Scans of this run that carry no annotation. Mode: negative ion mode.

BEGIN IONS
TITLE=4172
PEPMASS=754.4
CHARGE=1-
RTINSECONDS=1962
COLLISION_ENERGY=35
720.4 100
737.4 86
719.5 72
736.4 66
639.5 9
640.6 6
738.5 5
END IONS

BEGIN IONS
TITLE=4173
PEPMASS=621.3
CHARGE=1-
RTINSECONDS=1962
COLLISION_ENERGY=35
506.4 100
603.3 23
505.5 13
475.3 8
488.3 6
476.2 4
591.4 4
598.6 4
338.3 3
END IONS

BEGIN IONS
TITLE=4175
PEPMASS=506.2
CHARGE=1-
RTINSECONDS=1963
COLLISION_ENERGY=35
476.3 100
419.3 25
488.4 23
446.3 14
338.2 11
389.3 7
458.4 6
216.1 5
414.4 4
320.3 4
308.2 4
END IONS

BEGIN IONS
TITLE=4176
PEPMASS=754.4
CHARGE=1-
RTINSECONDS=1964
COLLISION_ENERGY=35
720.5 100
737.4 95
719.5 80
736.4 53
640.5 7
639.5 6
738.5 6
END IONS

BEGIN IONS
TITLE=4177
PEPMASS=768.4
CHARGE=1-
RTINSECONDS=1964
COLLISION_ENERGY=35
639.4 100
738.5 51
750.4 43
621.4 35
409.3 28
609.4 17
678.0 15
379.2 7
591.4 6
720.4 6
676.5 4
732.5 4
427.3 3
669.0 3
END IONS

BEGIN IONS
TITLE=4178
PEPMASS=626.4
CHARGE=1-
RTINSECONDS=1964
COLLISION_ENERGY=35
584.4 100
608.5 31
609.5 29
566.6 25
257.1 12
239.2 12
385.4 5
498.5 4
567.6 3
END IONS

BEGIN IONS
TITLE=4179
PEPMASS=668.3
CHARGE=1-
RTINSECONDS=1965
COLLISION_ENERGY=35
506.4 100
578.3 98
650.5 16
548.3 13
608.3 9
476.3 7
590.2 4
602.5 3
435.2 3
END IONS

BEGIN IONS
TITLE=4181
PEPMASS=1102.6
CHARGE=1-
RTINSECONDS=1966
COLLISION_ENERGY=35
922.5 100
778.6 66
904.6 60
820.6 21
862.7 19
886.5 7
844.5 5
759.5 4
END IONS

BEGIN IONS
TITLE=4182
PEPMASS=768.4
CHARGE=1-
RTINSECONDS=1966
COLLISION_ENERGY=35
639.4 100
738.4 61
750.5 56
621.5 38
409.2 26
609.5 16
591.4 9
379.4 7
720.4 7
678.2 5
676.6 4
264.2 4
END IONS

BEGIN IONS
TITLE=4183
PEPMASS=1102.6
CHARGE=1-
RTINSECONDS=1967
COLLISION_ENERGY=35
922.6 100
778.5 65
904.6 45
923.7 43
779.6 24
905.6 23
820.6 16
862.5 15
863.6 9
821.6 7
886.6 4
END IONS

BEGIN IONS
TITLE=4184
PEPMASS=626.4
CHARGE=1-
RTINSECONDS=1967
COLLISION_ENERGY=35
584.5 100
609.5 31
566.5 22
608.5 21
257.2 14
239.1 8
498.4 6
565.8 5
567.4 4
585.6 3
END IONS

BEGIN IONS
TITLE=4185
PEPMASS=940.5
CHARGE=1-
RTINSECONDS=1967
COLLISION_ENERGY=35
778.6 100
820.6 10
850.7 9
922.6 4
END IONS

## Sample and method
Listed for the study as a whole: food metagenome, blank sample
Acquired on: LTQ-FT (Thermo Fisher Scientific)
Run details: organism: food metagenome; food: Lactic acid bacteria beverages
Project: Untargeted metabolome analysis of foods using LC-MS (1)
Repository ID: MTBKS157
